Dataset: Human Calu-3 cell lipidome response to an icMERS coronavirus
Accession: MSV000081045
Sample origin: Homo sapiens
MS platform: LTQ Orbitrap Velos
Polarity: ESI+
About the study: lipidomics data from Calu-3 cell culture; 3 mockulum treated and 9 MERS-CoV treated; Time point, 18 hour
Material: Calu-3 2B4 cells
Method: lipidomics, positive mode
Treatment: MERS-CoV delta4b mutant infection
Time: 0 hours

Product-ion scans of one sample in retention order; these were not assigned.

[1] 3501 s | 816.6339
184.0184 ... 1.000
185.0129 ... 0.265
186.0184 ... 0.092
369.3452 ... 0.044
504.4344 ... 0.012
505.4201 ... 0.014
506.5564 ... 0.013
523.5960 ... 0.010
552.5406 ... 0.013
675.5935 ... 0.014
693.6238 ... 0.066
757.6189 ... 0.101
773.6344 ... 0.087

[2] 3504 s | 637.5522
157.0938 ... 0.020
169.1354 ... 0.020
173.0233 ... 0.020
185.0493 ... 0.022
199.2398 ... 0.033
201.1617 ... 0.021
213.1299 ... 0.034
289.2615 ... 0.044
305.3108 ... 0.054
307.3155 ... 1.000
309.3613 ... 0.035
311.2164 ... 0.066
313.1892 ... 0.031
545.7063 ... 0.023
563.6484 ... 0.040
581.4115 ... 0.020
601.7319 ... 0.033
619.6438 ... 0.209

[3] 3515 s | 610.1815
147.0657 ... 0.058
149.0449 ... 0.221
167.0556 ... 0.025
221.0845 ... 0.393
225.0429 ... 0.035
239.0952 ... 0.128
266.9991 ... 0.164
281.0513 ... 0.259
285.0098 ... 0.369
299.0617 ... 0.185
326.9658 ... 0.041
339.0388 ... 0.018
341.0179 ... 0.016
344.9765 ... 0.058
355.0699 ... 1.000
400.9845 ... 0.208
415.0370 ... 0.097
418.9953 ... 0.070

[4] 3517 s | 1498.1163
361.2292 ... 0.090
364.2045 ... 0.034
392.3763 ... 0.284
605.6833 ... 1.000
606.3481 ... 0.062
611.6053 ... 0.074
708.4795 ... 0.036
734.7839 ... 0.075
746.6598 ... 0.559
752.6907 ... 0.956
768.6140 ... 0.053
769.4654 ... 0.043
770.3964 ... 0.056
791.8166 ... 0.057
996.9202 ... 0.126
1352.0447 ... 0.054
1356.5675 ... 0.045
1436.6122 ... 0.043

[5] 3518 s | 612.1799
149.0449 ... 0.233
221.0844 ... 0.384
222.0848 ... 0.108
223.0808 ... 0.141
239.0951 ... 0.128
266.9987 ... 0.102
281.0511 ... 0.181
283.0483 ... 0.134
285.0098 ... 0.217
286.0101 ... 0.098
287.0068 ... 0.139
299.0614 ... 0.130
301.0591 ... 0.099
355.0698 ... 0.663
356.0703 ... 0.541
357.0675 ... 1.000
402.9822 ... 0.152
417.0344 ... 0.137

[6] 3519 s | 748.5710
183.9854 ... 0.104
185.0118 ... 0.026
605.6608 ... 0.089
606.6539 ... 0.134
607.6244 ... 1.000

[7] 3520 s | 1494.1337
605.6460 ... 0.640
606.6513 ... 1.000
607.6327 ... 0.587
706.6311 ... 0.022
734.7135 ... 0.014
746.5594 ... 0.330
747.6597 ... 0.658
748.7104 ... 0.383
761.0890 ... 0.017
788.9213 ... 0.015

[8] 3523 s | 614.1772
149.0449 ... 0.226
151.0417 ... 0.124
221.0844 ... 0.291
222.0854 ... 0.154
223.0810 ... 0.292
268.9962 ... 0.137
283.0488 ... 0.228
285.0100 ... 0.127
286.0102 ... 0.118
287.0069 ... 0.287
301.0590 ... 0.161
355.0702 ... 0.212
356.0706 ... 0.328
357.0678 ... 1.000
358.0683 ... 0.569
359.0654 ... 0.591
402.9829 ... 0.143
404.9803 ... 0.141

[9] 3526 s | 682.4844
219.9723 ... 0.064
293.2393 ... 0.060
311.3329 ... 0.272
368.4359 ... 0.057
430.7050 ... 0.068
485.4601 ... 0.076
502.6134 ... 0.113
536.3829 ... 0.092
551.2595 ... 0.060
562.6499 ... 0.055
584.7583 ... 0.081
622.4467 ... 0.058
626.7987 ... 0.072
638.7961 ... 0.059
645.4100 ... 0.066
664.1945 ... 0.207
664.9401 ... 0.479
665.6738 ... 1.000

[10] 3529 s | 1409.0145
531.5803 ... 0.206
557.5659 ... 0.151
605.7126 ... 0.492
746.6932 ... 1.000
759.7706 ... 0.232
768.5960 ... 0.082
782.7585 ... 0.175
808.6147 ... 0.115
810.5831 ... 0.081
814.7640 ... 0.212
838.8306 ... 0.104
969.3030 ... 0.250
969.9556 ... 0.087
1014.8621 ... 0.112
1203.1888 ... 0.081
1233.1514 ... 0.201
1245.2004 ... 0.171
1390.1707 ... 0.131

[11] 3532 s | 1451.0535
365.2632 ... 0.102
563.6615 ... 0.120
564.7020 ... 0.119
605.6810 ... 0.563
606.5906 ... 1.000
607.6120 ... 0.769
608.5997 ... 0.208
703.6680 ... 0.297
704.7054 ... 0.129
746.6023 ... 0.283
747.6626 ... 0.527
748.7646 ... 0.282
749.6221 ... 0.097
786.5710 ... 0.097
787.4169 ... 0.197
788.6108 ... 0.289
1390.9585 ... 0.440
1434.2544 ... 0.118

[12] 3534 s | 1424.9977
537.7181 ... 0.261
629.5575 ... 0.308
678.7088 ... 0.479
747.7775 ... 1.000
761.8037 ... 0.980
762.7987 ... 0.585
768.8513 ... 0.544
783.9885 ... 0.318
788.7478 ... 0.254
812.8567 ... 0.280
814.7418 ... 0.654
845.8617 ... 0.971
1015.0950 ... 0.268
1036.8041 ... 0.558
1247.6124 ... 0.457
1307.7560 ... 0.317
1390.0712 ... 0.269
1407.1533 ... 0.586

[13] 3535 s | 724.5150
361.2965 ... 0.310
364.2488 ... 0.838
386.3573 ... 0.103
459.3232 ... 0.033
577.6060 ... 0.176
578.6729 ... 0.112
583.6320 ... 0.092
599.6149 ... 0.252
600.6404 ... 0.407
601.6246 ... 0.037
663.6534 ... 0.050
664.7944 ... 0.056
665.6585 ... 0.050
681.6631 ... 1.000
705.7659 ... 0.055
706.5939 ... 0.200
707.6046 ... 0.033
709.4537 ... 0.041

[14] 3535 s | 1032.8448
97.0938 ... 0.059
98.0567 ... 0.051
118.9614 ... 0.060
123.8546 ... 0.060
134.0075 ... 0.064
146.0014 ... 0.061
157.0458 ... 0.053
216.1872 ... 0.067
240.0827 ... 0.060
241.1635 ... 0.068
249.2185 ... 0.058
292.7518 ... 0.058
327.0614 ... 0.128
340.2277 ... 0.063
370.4048 ... 1.000
382.6523 ... 0.061
502.9661 ... 0.053
885.2103 ... 0.065

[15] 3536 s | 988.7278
352.2048 ... 0.105
378.2581 ... 0.062
628.8603 ... 0.061
646.8109 ... 0.228
650.3135 ... 0.118
664.8076 ... 0.086
687.6915 ... 0.056
713.7343 ... 0.061
773.6917 ... 0.059
808.8635 ... 0.239
824.7023 ... 0.140
825.6916 ... 0.134
826.8294 ... 0.146
889.0103 ... 0.055
930.9454 ... 0.051
944.8640 ... 0.082
952.9732 ... 0.134
970.7867 ... 1.000

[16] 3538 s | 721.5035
184.0339 ... 1.000
185.0673 ... 0.229
186.1230 ... 0.040
297.3345 ... 0.020
349.3488 ... 0.010
482.4474 ... 0.046
483.5204 ... 0.018
579.9117 ... 0.048
580.7424 ... 0.223
647.4946 ... 0.024
661.6909 ... 0.044
686.9976 ... 0.045

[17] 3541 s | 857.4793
116.9680 ... 0.388
134.9791 ... 0.011
184.0733 ... 0.357
185.0771 ... 0.023
195.0361 ... 1.000
770.4757 ... 0.018

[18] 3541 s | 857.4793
184.0623 ... 0.088
194.9802 ... 1.000
658.7668 ... 0.035
672.8122 ... 0.014
673.7247 ... 0.011
674.8126 ... 0.014
685.5613 ... 0.026
716.6934 ... 0.012
769.6868 ... 0.022
770.5860 ... 0.071
794.9305 ... 0.011
795.9570 ... 0.011
797.7298 ... 0.110
798.7263 ... 0.114
813.7484 ... 0.012
838.8884 ... 0.019
839.9662 ... 0.065

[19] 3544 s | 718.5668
184.0027 ... 0.515
325.2775 ... 0.054
326.2914 ... 0.052
339.2867 ... 0.211
340.2929 ... 0.294
341.2925 ... 0.117
354.3099 ... 0.036
364.2737 ... 0.103
365.2841 ... 0.115
378.3239 ... 0.797
379.2899 ... 1.000
380.2697 ... 0.330
392.2957 ... 0.207
393.3123 ... 0.288
394.3121 ... 0.094
577.6017 ... 0.278
699.6332 ... 0.237
700.6201 ... 0.240

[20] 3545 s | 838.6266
184.0260 ... 0.738
207.9567 ... 0.018
526.4969 ... 0.012
552.5587 ... 0.013
631.7658 ... 0.015
652.9384 ... 0.012
653.7214 ... 0.432
654.7211 ... 0.183
655.6838 ... 0.169
658.8713 ... 0.052
676.8427 ... 0.030
740.7881 ... 0.018
751.6945 ... 0.019
777.8720 ... 0.096
778.7365 ... 1.000
779.7073 ... 0.802
795.6544 ... 0.040

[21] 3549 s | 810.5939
95.0854 ... 0.015
109.1011 ... 0.013
125.0000 ... 0.015
146.9819 ... 1.000
184.0734 ... 0.635
207.9981 ... 0.018
265.2530 ... 0.024
267.2684 ... 0.012
467.2538 ... 0.059
469.2689 ... 0.017
526.3268 ... 0.013
605.5510 ... 0.532
606.5544 ... 0.039
627.5322 ... 0.838
628.5367 ... 0.067
751.5244 ... 0.286
752.5318 ... 0.022
810.6018 ... 0.101

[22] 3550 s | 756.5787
95.0854 ... 0.040
146.9817 ... 0.342
164.0083 ... 0.101
184.0732 ... 0.318
294.3161 ... 0.046
295.3181 ... 0.072
363.2893 ... 0.553
364.2928 ... 1.000
365.2953 ... 0.561
392.2935 ... 0.120
393.2971 ... 0.171
394.2979 ... 0.106
551.4800 ... 0.083
551.5523 ... 0.155
573.4779 ... 0.211
593.5486 ... 0.076
615.5193 ... 0.044
697.5187 ... 0.474

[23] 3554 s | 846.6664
184.0031 ... 0.076
562.3102 ... 0.016
564.3616 ... 0.017
647.5886 ... 0.014
659.7306 ... 0.049
660.7420 ... 0.045
661.7151 ... 0.812
663.5248 ... 0.014
705.6783 ... 1.000
723.7137 ... 0.019
745.5340 ... 0.017
748.6831 ... 0.018
786.6911 ... 0.041
787.6577 ... 0.370
788.7993 ... 0.119
803.5803 ... 0.049
827.9734 ... 0.012
828.7853 ... 0.035

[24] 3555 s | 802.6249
184.0241 ... 0.668
184.9720 ... 0.039
309.2866 ... 0.021
414.3402 ... 0.034
415.3149 ... 0.039
508.3487 ... 0.037
603.6444 ... 0.069
617.6877 ... 0.028
660.6622 ... 0.167
661.6516 ... 0.096
677.6497 ... 0.024
678.6758 ... 0.118
679.6746 ... 0.057
757.7160 ... 0.069
758.6608 ... 1.000
759.6270 ... 0.588
783.7692 ... 0.035
784.8475 ... 0.028

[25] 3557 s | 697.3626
151.0808 ... 0.016
209.2464 ... 0.017
305.3372 ... 0.203
323.3453 ... 1.000
340.0447 ... 0.310
599.5941 ... 0.010
678.6518 ... 0.022
680.2902 ... 0.484

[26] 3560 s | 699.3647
139.1265 ... 0.031
151.1609 ... 0.034
209.2275 ... 0.018
236.2131 ... 0.017
305.3273 ... 0.290
322.3145 ... 0.035
323.3577 ... 1.000
324.3388 ... 0.513
325.3715 ... 0.694
340.1534 ... 0.233
341.1409 ... 0.180
342.0771 ... 0.318
574.8093 ... 0.023
655.3827 ... 0.027
679.6721 ... 0.026
680.4159 ... 0.057
681.6690 ... 0.256
682.4176 ... 0.885

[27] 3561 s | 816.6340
184.0071 ... 1.000
185.0101 ... 0.269
186.0030 ... 0.103
369.2355 ... 0.046
432.4862 ... 0.013
505.3705 ... 0.017
551.5057 ... 0.012
552.6390 ... 0.010
631.7250 ... 0.019
675.7756 ... 0.023
693.6072 ... 0.085
718.7211 ... 0.014
757.6635 ... 0.132
772.9076 ... 0.018
773.6543 ... 0.071
798.7620 ... 0.018
799.7733 ... 0.012

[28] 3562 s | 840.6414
183.9809 ... 1.000
184.9593 ... 0.030
207.9947 ... 0.026
393.1984 ... 0.029
528.3198 ... 0.027
633.6629 ... 0.034
653.6747 ... 0.012
654.8380 ... 0.018
655.6579 ... 0.448
656.6279 ... 0.012
717.4885 ... 0.079
742.7131 ... 0.020
753.5908 ... 0.032
779.6605 ... 0.011
780.6818 ... 0.058
781.6166 ... 0.091
782.7820 ... 0.013
797.5786 ... 0.016

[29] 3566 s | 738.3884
164.0106 ... 0.035
266.3176 ... 0.029
267.3262 ... 0.030
294.3243 ... 0.219
295.3332 ... 0.203
361.3090 ... 0.040
378.3953 ... 0.134
400.3077 ... 0.055
575.6714 ... 0.040
597.6639 ... 0.055
613.7557 ... 0.048
614.7049 ... 0.036
615.7021 ... 0.029
640.4394 ... 0.046
663.5992 ... 0.027
679.6459 ... 0.047
695.6122 ... 1.000
720.6484 ... 0.045

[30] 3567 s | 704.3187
96.0240 ... 0.022
96.9538 ... 0.017
184.0735 ... 0.071
260.1304 ... 0.018
300.6719 ... 0.019
311.9933 ... 0.018
318.9538 ... 0.019
525.8283 ... 0.018
572.6789 ... 0.021
666.0648 ... 0.020
704.3229 ... 1.000

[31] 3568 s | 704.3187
184.0532 ... 1.000
185.1342 ... 0.044
327.4065 ... 0.049
340.4043 ... 0.195
341.3164 ... 0.101
364.3274 ... 0.568
365.3295 ... 0.691
366.3897 ... 0.258
378.4047 ... 0.121
392.3895 ... 0.191
393.4689 ... 0.037
433.3570 ... 0.022
438.7472 ... 0.021
563.6827 ... 0.464
643.8511 ... 0.027
660.6096 ... 0.027
685.6881 ... 0.249
686.7093 ... 0.294

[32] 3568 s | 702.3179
93.1125 ... 0.012
95.0853 ... 0.019
97.1002 ... 0.018
109.1011 ... 0.024
121.1011 ... 0.020
135.1169 ... 0.026
149.1322 ... 0.014
247.2431 ... 0.019
265.2522 ... 0.026
266.2839 ... 0.053
311.2581 ... 0.045
313.2730 ... 0.028
339.2892 ... 1.000
364.2608 ... 0.182
376.8033 ... 0.012
406.9207 ... 0.012
446.9816 ... 0.011
702.3203 ... 0.377

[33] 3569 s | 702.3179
311.3745 ... 0.011
339.3190 ... 0.290
364.2946 ... 1.000
365.3264 ... 0.016
390.3245 ... 0.038
392.3857 ... 0.051
561.5143 ... 0.011
684.6175 ... 0.111

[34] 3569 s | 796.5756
91.0539 ... 0.014
95.0853 ... 0.021
105.0695 ... 0.012
109.1010 ... 0.016
119.0855 ... 0.020
124.9997 ... 0.016
133.1012 ... 0.017
184.0732 ... 1.000
203.1794 ... 0.045
269.2264 ... 0.016
295.2991 ... 0.012
330.2792 ... 0.027
361.2740 ... 0.013
369.3362 ... 0.298
423.3466 ... 0.020
655.5662 ... 0.582

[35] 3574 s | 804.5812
184.0318 ... 1.000
185.0172 ... 0.099
359.2805 ... 0.036
387.3013 ... 0.080
392.3379 ... 0.123
413.3425 ... 0.069
418.3755 ... 0.245
446.3841 ... 0.198
605.6506 ... 0.350
619.7192 ... 0.034
662.6744 ... 0.051
663.7596 ... 0.032
680.6823 ... 0.053
759.7686 ... 0.030
760.6542 ... 0.333
761.6589 ... 0.144
785.7842 ... 0.124
786.7358 ... 0.170

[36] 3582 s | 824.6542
184.0124 ... 0.819
184.9979 ... 0.052
186.0182 ... 0.013
619.7173 ... 0.015
639.6863 ... 0.015
641.6539 ... 0.215
681.6871 ... 0.051
682.7370 ... 0.109
683.7062 ... 0.762
763.6935 ... 0.012
764.9530 ... 0.119
765.6581 ... 1.000
766.5933 ... 0.025
781.6776 ... 0.016
806.7920 ... 0.011

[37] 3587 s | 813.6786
184.0451 ... 1.000
185.0069 ... 0.028
207.9107 ... 0.142
605.6664 ... 0.050
606.6420 ... 0.093
627.6223 ... 0.068
628.6372 ... 0.539
629.6308 ... 0.073
714.7816 ... 0.051
715.6335 ... 0.081
725.6168 ... 0.045
726.6848 ... 0.086
752.6574 ... 0.085
753.6608 ... 0.395
754.6453 ... 0.145
755.6903 ... 0.052
771.6794 ... 0.109
795.8630 ... 0.146

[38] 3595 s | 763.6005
98.0962 ... 0.010
124.9998 ... 0.049
146.9816 ... 0.024
184.0732 ... 1.000
185.0768 ... 0.153
186.0776 ... 0.037
266.2840 ... 0.054
267.2878 ... 0.017
292.3005 ... 0.021
293.3017 ... 0.011
294.3154 ... 0.699
295.3188 ... 0.268
320.3293 ... 0.022

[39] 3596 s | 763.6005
184.0072 ... 1.000
184.9799 ... 0.141
186.0710 ... 0.045
266.2809 ... 0.019
294.3003 ... 0.192
295.2831 ... 0.050
578.4983 ... 0.023
608.4983 ... 0.018
616.7274 ... 0.023
617.7025 ... 0.014
622.7205 ... 0.023
638.6766 ... 0.080
639.6823 ... 0.051
663.6075 ... 0.021
664.5366 ... 0.096
665.5594 ... 0.042
719.6318 ... 0.013
745.7415 ... 0.013

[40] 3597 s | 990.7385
648.7581 ... 0.083
666.7591 ... 1.000
730.7256 ... 0.024
734.4876 ... 0.021
776.6408 ... 0.018
808.6713 ... 0.080
810.9169 ... 0.031
827.0275 ... 0.019
827.9384 ... 0.031
828.7905 ... 0.194
905.6927 ... 0.021
914.9985 ... 0.020
929.8522 ... 0.022
930.7743 ... 0.078
932.8696 ... 0.036
955.8868 ... 0.021
973.0451 ... 0.173
974.2233 ... 0.049

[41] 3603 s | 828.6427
184.0204 ... 1.000
221.9296 ... 0.013
309.3555 ... 0.030
412.4061 ... 0.010
504.4334 ... 0.013
564.6255 ... 0.013
628.7593 ... 0.014
629.6514 ... 0.176
643.6713 ... 0.052
666.7689 ... 0.181
687.6828 ... 0.041
705.7188 ... 0.016
727.6835 ... 0.018
741.6384 ... 0.012
768.6689 ... 0.059
769.6963 ... 0.069
785.6210 ... 0.165
810.8532 ... 0.033

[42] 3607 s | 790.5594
183.9755 ... 0.815
184.9882 ... 0.163
185.9735 ... 0.027
591.6115 ... 0.012
605.6207 ... 1.000
606.5826 ... 0.011
649.5394 ... 0.021
731.5717 ... 0.018
747.6260 ... 0.053

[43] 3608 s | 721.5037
184.0192 ... 1.000
184.9947 ... 0.208
185.9931 ... 0.040
359.3773 ... 0.028
364.2616 ... 0.100
371.1662 ... 0.050
397.1543 ... 0.025
465.5184 ... 0.018
597.5793 ... 0.020
598.6810 ... 0.018
623.7990 ... 0.018
624.7138 ... 0.028
662.6985 ... 0.016
663.5629 ... 0.042
664.6783 ... 0.017
703.7470 ... 0.050
704.7183 ... 0.076
705.6366 ... 0.057

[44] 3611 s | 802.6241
184.0237 ... 0.476
411.3271 ... 0.011
414.2933 ... 0.083
491.3132 ... 0.032
509.3322 ... 0.038
603.6906 ... 0.017
639.6754 ... 0.014
661.6550 ... 0.119
679.6429 ... 0.088
759.5859 ... 1.000
760.5539 ... 0.019

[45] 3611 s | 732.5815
184.0733 ... 1.000
266.2845 ... 0.024
267.2877 ... 0.025
294.2874 ... 0.021
314.2771 ... 0.024
339.2896 ... 0.111
340.2930 ... 0.185
341.2956 ... 0.105
364.2614 ... 0.093
365.2647 ... 0.134
366.2674 ... 0.074
367.3208 ... 0.442
368.3242 ... 0.815
369.3267 ... 0.589
392.2925 ... 0.017
393.2958 ... 0.029
394.2986 ... 0.017
714.5716 ... 0.022

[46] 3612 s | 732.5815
183.9824 ... 0.257
266.2278 ... 0.035
339.3013 ... 0.047
340.2985 ... 0.072
341.3217 ... 0.038
364.3060 ... 0.772
365.2734 ... 1.000
366.2490 ... 0.482
367.3165 ... 0.223
368.3282 ... 0.372
369.3298 ... 0.248
392.2797 ... 0.168
393.3035 ... 0.258
394.3054 ... 0.158
419.3061 ... 0.044
591.6243 ... 0.046
713.6717 ... 0.084
714.6317 ... 0.389

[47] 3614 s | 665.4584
345.1608 ... 0.016
346.1649 ... 0.025
401.2228 ... 0.012
402.2278 ... 0.032
403.2309 ... 0.015
440.2058 ... 0.022
441.2097 ... 0.013
495.2658 ... 0.073
496.2691 ... 0.233
497.2720 ... 0.198
551.3280 ... 0.175
552.3319 ... 1.000
553.3350 ... 0.990
607.3927 ... 0.020
608.3944 ... 0.271
609.3977 ... 0.387
665.4563 ... 0.048

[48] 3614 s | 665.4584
551.4420 ... 0.019
552.4361 ... 0.103
553.4198 ... 0.073
607.6139 ... 0.109
608.5423 ... 1.000
609.4259 ... 0.741
610.0674 ... 0.028

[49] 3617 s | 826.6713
120.9661 ... 0.024
124.9997 ... 0.017
146.9818 ... 0.011
164.0084 ... 0.049
184.0732 ... 1.000
185.0768 ... 0.196
186.0776 ... 0.069
222.0137 ... 0.037
335.3311 ... 0.013
487.2215 ... 0.022
605.5513 ... 0.014
627.5325 ... 0.017
663.5721 ... 0.010
685.5526 ... 0.084
783.5292 ... 0.168

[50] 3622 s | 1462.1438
339.3553 ... 0.523
364.3073 ... 0.279
365.0533 ... 0.301
392.3719 ... 0.985
589.4366 ... 0.429
590.6860 ... 0.944
591.7596 ... 0.297
640.9283 ... 0.459
730.4663 ... 0.467
731.7097 ... 1.000
732.8047 ... 0.983
744.5889 ... 0.227
955.0753 ... 0.414
975.0830 ... 0.325
1067.8680 ... 0.386
1101.8418 ... 0.208
1178.4498 ... 0.256
1404.2410 ... 0.251

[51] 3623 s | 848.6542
125.0000 ... 0.029
184.0734 ... 0.923
185.0771 ... 0.032
848.6589 ... 1.000

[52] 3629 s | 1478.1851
592.7563 ... 0.112
606.5511 ... 0.881
706.5763 ... 0.320
732.5662 ... 0.203
748.5272 ... 1.000
760.7578 ... 0.132
772.5322 ... 0.674
774.6795 ... 0.451
876.4330 ... 0.135
877.6617 ... 0.165
955.7872 ... 0.187
956.7434 ... 0.280
1157.1821 ... 0.103
1374.6155 ... 0.152
1418.0254 ... 0.231
1419.1807 ... 0.422
1441.0707 ... 0.109
1460.1967 ... 0.125

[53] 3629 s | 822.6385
124.9998 ... 0.013
146.9819 ... 0.016
184.0733 ... 0.860
185.0771 ... 0.011
617.5862 ... 0.015
639.5704 ... 0.011
681.5806 ... 0.016
763.5605 ... 0.054
822.6431 ... 1.000

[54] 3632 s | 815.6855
183.9986 ... 1.000
184.9799 ... 0.261
186.0104 ... 0.074
756.5752 ... 0.013
796.7898 ... 0.025
797.7567 ... 0.238

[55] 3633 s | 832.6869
184.0474 ... 0.356
185.0388 ... 0.037
385.3170 ... 0.129
386.3306 ... 0.287
387.3795 ... 0.113
415.3619 ... 0.038
418.4703 ... 0.047
446.3730 ... 0.616
447.4095 ... 1.000
448.4172 ... 0.597
633.6894 ... 0.249
647.7695 ... 0.214
649.7990 ... 0.041
691.6390 ... 0.171
772.8135 ... 0.036
773.7324 ... 0.208
774.7557 ... 0.150
814.7352 ... 0.368

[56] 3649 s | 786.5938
184.0334 ... 0.921
184.9870 ... 0.012
522.4338 ... 0.016
601.6765 ... 0.023
602.6943 ... 0.011
631.6666 ... 0.012
643.6799 ... 0.012
645.7064 ... 1.000
661.7538 ... 0.026
662.6798 ... 0.018
687.7010 ... 0.039
688.7095 ... 0.026
725.7004 ... 0.011
726.6637 ... 0.098
727.7469 ... 0.105
767.8576 ... 0.017
768.8050 ... 0.024

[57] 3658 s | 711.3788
319.2859 ... 0.280
337.3013 ... 0.902
339.9814 ... 0.249
426.6616 ... 0.028
441.3508 ... 0.042
442.2797 ... 0.039
564.6837 ... 0.100
565.5986 ... 1.000
572.6968 ... 0.024
586.5471 ... 0.084
587.5905 ... 0.439
590.6224 ... 0.115
591.5961 ... 0.581
612.5702 ... 0.171
613.5967 ... 0.252
651.5184 ... 0.026
692.7017 ... 0.081
694.1965 ... 0.441

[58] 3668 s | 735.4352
184.0168 ... 0.784
185.0153 ... 0.070
322.0107 ... 0.300
361.4071 ... 0.402
371.0536 ... 0.020
379.3881 ... 1.000
467.3170 ... 0.016
495.3574 ... 0.052
589.6412 ... 0.081
591.6878 ... 0.034
592.7036 ... 0.119
593.6877 ... 0.290
594.6914 ... 0.250
611.6251 ... 0.148
615.6254 ... 0.084
637.6874 ... 0.176
716.7781 ... 0.053
718.3150 ... 0.332

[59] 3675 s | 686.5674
149.0450 ... 0.251
221.0846 ... 0.499
223.0801 ... 0.168
225.0432 ... 0.246
281.0515 ... 0.150
341.0179 ... 0.623
341.3052 ... 0.358
342.0185 ... 0.362
343.0158 ... 0.687
355.0702 ... 0.616
356.0708 ... 0.363
357.0679 ... 0.729
359.0288 ... 0.486
360.0293 ... 0.269
361.0264 ... 0.554
429.0888 ... 0.450
430.0896 ... 0.366
431.0869 ... 1.000

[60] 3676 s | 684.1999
147.0658 ... 0.072
149.0450 ... 0.280
207.0325 ... 0.088
221.0846 ... 0.448
223.0639 ... 0.073
225.0431 ... 0.259
239.0954 ... 0.148
266.9992 ... 0.083
281.0515 ... 0.185
285.0100 ... 0.176
299.0619 ... 0.131
341.0180 ... 1.000
355.0703 ... 0.691
359.0290 ... 0.765
400.9847 ... 0.153
418.9955 ... 0.053
429.0889 ... 0.413
475.0037 ... 0.076

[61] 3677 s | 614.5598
191.7851 ... 0.155
241.8779 ... 0.163
264.2687 ... 0.382
265.2721 ... 0.301
283.2629 ... 0.935
284.2666 ... 1.000
288.2073 ... 0.162
298.7565 ... 0.160
340.2935 ... 0.179
357.0646 ... 0.160
381.4287 ... 0.211
399.4003 ... 0.235
427.4319 ... 0.444
430.3915 ... 0.151
562.9557 ... 0.179
579.5088 ... 0.225
596.5812 ... 0.322
608.9595 ... 0.183

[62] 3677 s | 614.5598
264.2413 ... 0.042
265.2578 ... 0.019
283.2747 ... 0.102
284.2315 ... 0.086
285.2599 ... 0.021
313.3134 ... 0.227
314.2987 ... 0.388
315.3076 ... 0.264
339.3285 ... 0.155
340.3416 ... 0.401
341.3308 ... 0.275
357.1207 ... 0.015
577.6432 ... 0.020
578.7968 ... 0.057
579.6401 ... 1.000
595.7209 ... 0.099
596.8744 ... 0.184
597.6453 ... 0.658

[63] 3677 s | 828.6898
95.0853 ... 0.025
120.9661 ... 0.187
124.9999 ... 0.026
145.9977 ... 0.042
164.0083 ... 0.289
176.9922 ... 0.028
184.0733 ... 1.000
185.0769 ... 0.066
186.0773 ... 0.035
335.3309 ... 0.083
463.2229 ... 0.033
473.3004 ... 0.027
489.2374 ... 0.112
648.6287 ... 0.055
665.5859 ... 0.057
687.5686 ... 0.241
705.5794 ... 0.040
785.5458 ... 0.294

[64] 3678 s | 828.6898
184.0052 ... 0.076
409.2786 ... 0.010
442.3344 ... 0.068
468.3713 ... 0.020
489.2952 ... 0.024
507.2947 ... 0.027
629.6312 ... 0.069
643.6646 ... 0.014
648.7039 ... 0.032
665.8306 ... 0.028
666.7206 ... 0.887
667.4482 ... 0.012
687.6229 ... 0.162
705.6896 ... 0.080
769.6349 ... 0.020
785.6099 ... 1.000
786.6871 ... 0.011
810.7591 ... 0.050

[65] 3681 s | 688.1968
149.0449 ... 0.419
221.0843 ... 0.412
223.0808 ... 0.352
341.0179 ... 0.337
342.0184 ... 0.304
343.0156 ... 1.000
344.0157 ... 0.419
345.0132 ... 0.396
356.0703 ... 0.271
357.0679 ... 0.638
359.0360 ... 0.285
359.0588 ... 0.282
360.0294 ... 0.318
361.0262 ... 0.791
362.0262 ... 0.333
363.0233 ... 0.359
431.0869 ... 0.366
433.0852 ... 0.292

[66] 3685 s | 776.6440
184.0481 ... 1.000
185.0331 ... 0.184
186.0190 ... 0.032
511.4791 ... 0.012
634.7111 ... 0.010
635.7135 ... 0.039
652.7410 ... 0.186
732.7503 ... 0.011
733.6658 ... 0.014

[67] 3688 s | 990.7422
508.4206 ... 0.063
648.7786 ... 0.552
652.4937 ... 0.085
735.6228 ... 0.082
808.7920 ... 0.173
810.7471 ... 0.296
820.8530 ... 0.070
836.7153 ... 0.062
838.7446 ... 0.062
848.0601 ... 0.119
912.9225 ... 0.091
914.8600 ... 0.074
931.0125 ... 0.156
932.8480 ... 0.116
954.8273 ... 0.143
970.8077 ... 0.147
972.9133 ... 1.000
973.9698 ... 0.101

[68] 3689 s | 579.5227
123.0571 ... 0.094
135.0516 ... 0.148
137.0507 ... 0.099
149.0750 ... 0.105
151.0878 ... 0.099
239.2293 ... 0.488
240.2433 ... 0.419
247.2511 ... 0.244
248.2411 ... 0.232
265.2744 ... 0.972
266.2473 ... 1.000
267.2446 ... 0.106
313.3177 ... 0.138
314.2971 ... 0.170
321.3120 ... 0.140
322.3254 ... 0.217
504.5850 ... 0.200
560.6145 ... 0.090

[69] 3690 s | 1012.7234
850.6740 ... 0.155
851.6783 ... 0.062
1012.7269 ... 1.000

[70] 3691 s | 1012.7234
850.8861 ... 1.000
851.8639 ... 0.217

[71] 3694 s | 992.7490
631.6913 ... 0.252
645.5713 ... 0.215
649.7719 ... 0.198
650.6771 ... 0.162
663.7464 ... 0.161
676.8366 ... 0.166
808.9013 ... 0.163
810.8687 ... 0.713
812.9001 ... 0.224
838.6312 ... 0.209
879.4952 ... 0.147
905.0510 ... 0.152
931.0204 ... 0.201
932.7869 ... 0.667
949.4117 ... 0.188
963.1654 ... 0.193
975.0124 ... 1.000
975.9510 ... 0.812

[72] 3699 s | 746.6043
184.0667 ... 1.000
354.4055 ... 0.029
364.3488 ... 0.038
365.3470 ... 0.045
368.4244 ... 0.035
378.3459 ... 0.071
379.3568 ... 0.105
380.3678 ... 0.050
392.3847 ... 0.060
393.4007 ... 0.088
394.3891 ... 0.048
406.4060 ... 0.027
407.4072 ... 0.048
591.6968 ... 0.042
605.7036 ... 0.837
703.6223 ... 0.030
727.8251 ... 0.037
728.8492 ... 0.090

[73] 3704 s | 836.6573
651.6650 ... 0.112
652.7566 ... 0.042
653.6924 ... 0.086
695.6769 ... 0.057
776.7485 ... 0.678
777.7222 ... 1.000

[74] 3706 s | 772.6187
184.0546 ... 1.000
390.3181 ... 0.015
391.3396 ... 0.021
405.4653 ... 0.021
432.3980 ... 0.017
433.4285 ... 0.030
434.4546 ... 0.019
504.4589 ... 0.073
508.6010 ... 0.022
532.5193 ... 0.015
617.7543 ... 0.017
631.7125 ... 0.107
711.7650 ... 0.023
712.6972 ... 0.255
713.7252 ... 0.094
729.6483 ... 0.029
753.8090 ... 0.020
754.7687 ... 0.035
